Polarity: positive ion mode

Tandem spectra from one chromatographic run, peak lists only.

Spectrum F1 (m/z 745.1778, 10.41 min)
117.092,0.03  197.114,0.03  265.180,0.03  322.719,0.03  415.274,0.03  418.786,0.02  422.300,0.03  429.304,0.03  467.310,0.02  563.377,0.04  612.420,0.03  687.455,0.03  701.089,0.03  725.496,0.17  725.829,0.23  726.165,0.08  727.876,0.02  741.167,0.03  741.219,0.04  742.519,0.04  742.856,0.03  743.188,0.04  743.501,0.04  745.177,1.00

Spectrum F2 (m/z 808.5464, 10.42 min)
77.971,0.05  522.342,0.05  527.404,0.05  621.429,0.05  700.832,0.05  723.501,0.04  725.512,0.06  725.826,0.08  744.903,0.06  759.519,0.05  759.854,0.10  760.171,0.08  784.697,0.05  790.584,0.05  801.223,0.05  804.220,0.06  804.542,0.17  804.877,0.07  805.500,0.05  805.569,0.11  806.028,0.05  806.074,0.05  806.217,0.05  806.546,0.15  806.901,0.13  808.551,1.00

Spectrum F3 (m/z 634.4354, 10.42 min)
80.946,0.08  101.070,0.11  138.067,0.10  171.065,0.08  190.901,0.09  215.155,0.13  233.815,0.10  283.278,0.09  293.940,0.09  303.142,0.09  311.218,0.08  337.200,0.09  432.769,0.10  433.278,0.11  458.308,0.09  463.251,0.09  468.803,0.09  487.283,0.08  493.317,0.08  496.101,0.08  548.661,0.08  602.425,0.11  606.888,0.09  630.948,0.34  631.365,0.25  631.450,0.22  632.122,0.13  632.356,0.12  632.473,0.11  634.429,1.00

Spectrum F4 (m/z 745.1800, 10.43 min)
117.093,0.04  123.041,0.02  157.123,0.05  175.132,0.04  186.121,0.03  195.145,0.03  215.128,0.03  267.180,0.04  305.867,0.04  387.248,0.03  445.276,0.03  447.288,0.03  468.329,0.02  495.321,0.03  525.846,0.03  563.373,0.03  621.414,0.02  691.487,0.02  704.207,0.03  725.503,0.05  725.831,0.14  726.174,0.05  726.507,0.06  742.522,0.03  742.849,0.03  743.193,0.07  743.524,0.10  745.178,1.00

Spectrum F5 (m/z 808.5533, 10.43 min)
123.044,0.07  159.141,0.06  217.091,0.06  226.149,0.07  273.179,0.06  364.239,0.08  421.234,0.07  606.876,0.07  618.411,0.06  703.442,0.06  712.118,0.06  732.008,0.06  732.760,0.07  744.850,0.08  745.178,0.07  750.190,0.08  752.990,0.07  757.830,0.06  759.187,0.07  759.867,0.09  760.176,0.08  763.815,0.06  777.519,0.08  788.520,0.07  794.219,0.09  803.525,0.06  804.220,0.09  804.541,0.09  805.209,0.07  805.870,0.08  806.211,0.10  806.555,0.12  806.892,0.08  807.050,0.07  808.557,1.00

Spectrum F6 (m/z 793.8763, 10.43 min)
228.799,0.07  291.197,0.08  306.202,0.06  329.877,0.08  348.950,0.07  460.812,0.09  467.308,0.08  467.356,0.06  493.980,0.07  505.364,0.09  721.999,0.07  730.031,0.07  744.844,0.08  750.263,0.08  760.537,0.12  774.195,0.27  774.529,0.26  774.875,0.21  779.782,0.07  784.265,0.06  785.631,0.06  789.542,0.14  789.872,0.60  790.063,0.07  790.121,0.08  790.218,0.13  790.549,0.27  790.827,0.06  791.279,0.09  791.906,0.06  792.209,0.13  793.878,1.00

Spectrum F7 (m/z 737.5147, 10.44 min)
117.099,0.11  134.117,0.11  157.120,0.16  177.117,0.13  206.142,0.20  215.142,0.12  233.172,0.22  267.170,0.13  286.862,0.19  375.887,0.11  409.265,0.11  409.791,0.14  437.266,0.13  438.294,0.11  438.790,0.16  447.294,0.21  467.309,0.14  487.831,0.11  495.319,0.14  503.315,0.18  559.866,0.11  580.187,0.12  583.421,0.14  603.904,0.17  612.405,0.13  621.420,0.13  660.316,0.11  660.973,0.11  720.495,0.15  733.535,0.12  734.026,0.29  734.836,1.00  735.165,0.65  735.496,0.56  735.842,0.29  737.521,0.15

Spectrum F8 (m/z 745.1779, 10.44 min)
101.094,0.02  117.091,0.03  157.120,0.02  175.134,0.07  186.136,0.02  233.174,0.04  247.828,0.02  322.213,0.03  350.215,0.02  360.249,0.02  380.247,0.02  409.763,0.02  437.279,0.02  505.340,0.02  524.833,0.02  525.858,0.03  680.461,0.03  725.491,0.04  725.834,0.06  728.159,0.02  737.508,0.02  741.169,0.02  741.508,0.04  742.511,0.02  742.597,0.03  743.185,0.07  743.258,0.04  743.523,0.07  745.177,1.00

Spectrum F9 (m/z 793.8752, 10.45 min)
87.042,0.09  175.132,0.06  253.841,0.07  299.193,0.07  379.271,0.07  389.259,0.07  431.256,0.07  486.973,0.07  691.299,0.07  740.857,0.07  745.161,0.12  747.976,0.07  757.011,0.07  759.854,0.15  774.126,0.07  774.194,0.08  774.526,0.18  776.161,0.06  779.048,0.10  789.761,0.08  789.869,0.36  790.199,0.11  790.283,0.10  790.484,0.08  790.538,0.14  790.858,0.10  791.035,0.10  791.226,0.07  791.353,0.08  791.503,0.06  791.546,0.09  792.072,0.11  793.877,1.00

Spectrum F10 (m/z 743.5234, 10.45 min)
264.188,0.23  273.191,0.35  344.904,0.20  372.244,0.22  447.294,0.17  660.434,0.19  725.827,0.38  726.504,0.19  737.502,0.18  738.041,0.20  739.860,0.28  740.048,0.21  740.174,0.72  740.520,1.00  740.849,0.56  741.193,0.36  741.516,0.33  741.556,0.36

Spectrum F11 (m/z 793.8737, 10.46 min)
271.166,0.06  341.182,0.07  351.227,0.09  417.280,0.06  441.324,0.06  505.342,0.07  569.374,0.08  619.395,0.06  712.527,0.06  725.852,0.07  739.402,0.06  744.834,0.11  745.503,0.14  759.852,0.06  774.178,0.11  774.535,0.17  774.860,0.16  779.464,0.06  789.525,0.09  789.875,0.08  790.182,0.06  790.540,0.06  790.605,0.06  791.049,0.12  792.196,0.06  792.237,0.14  793.873,1.00

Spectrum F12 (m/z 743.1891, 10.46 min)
81.071,0.23  166.135,0.22  287.208,0.23  314.201,0.22  331.239,0.23  380.252,0.29  409.276,0.35  429.271,0.24  430.287,0.23  467.311,0.67  505.334,0.30  685.568,0.24  725.832,0.26  738.519,0.27  738.556,0.23  739.294,0.23  739.495,0.25  739.545,0.22  740.158,0.31  740.503,0.64  740.840,1.00  741.027,0.32  741.174,0.57  741.254,0.28  741.514,0.33  743.191,0.40

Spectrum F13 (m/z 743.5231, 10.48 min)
97.064,0.33  101.097,0.37  117.093,0.56  166.128,0.41  215.161,0.40  244.169,0.84  342.718,0.33  371.997,0.37  383.265,0.45  447.281,0.47  467.318,0.50  503.312,0.38  525.368,0.35  554.374,0.79  563.373,0.64  664.487,0.45  720.172,0.43  725.497,0.47  737.515,0.55  740.001,0.52  740.175,0.89  740.252,0.87  740.432,0.34  740.504,1.00  740.846,0.39  741.514,0.31  743.528,0.85

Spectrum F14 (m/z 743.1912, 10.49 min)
87.042,0.43  99.078,0.46  117.090,0.53  175.139,0.40  273.187,0.43  363.250,0.34  383.928,0.40  389.253,0.52  467.309,0.50  467.810,0.40  563.373,0.36  621.419,0.37  679.461,0.64  680.472,0.34  721.394,0.34  737.500,0.68  738.178,0.47  739.836,0.47  740.006,0.80  740.180,1.00  740.255,0.39  740.509,0.64  740.839,0.73  741.169,0.38  741.493,0.35  743.190,0.82

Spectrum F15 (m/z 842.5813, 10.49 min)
323.186,0.15  360.257,0.13  525.034,0.14  677.508,0.13  702.173,0.14  759.509,0.13  818.551,0.14  819.260,0.13  823.241,0.25  823.560,0.32  823.675,0.13  837.878,0.32  838.235,0.69  838.577,0.79  838.840,0.14  838.910,0.80  839.219,0.32  839.271,0.22  839.574,0.29  840.090,0.18  840.221,0.23  840.328,0.40  840.582,0.35  840.836,0.36  840.962,0.13  842.579,1.00

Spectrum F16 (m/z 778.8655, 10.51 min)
115.077,0.10  191.069,0.07  233.175,0.06  550.413,0.07  725.511,0.13  725.821,0.07  726.175,0.09  759.516,0.19  759.845,0.28  760.191,0.14  774.527,0.28  774.859,1.00  775.199,0.60  775.535,0.48  775.864,0.11  776.070,0.10  776.458,0.07  776.542,0.16  777.043,0.09  777.221,0.08  778.857,0.64
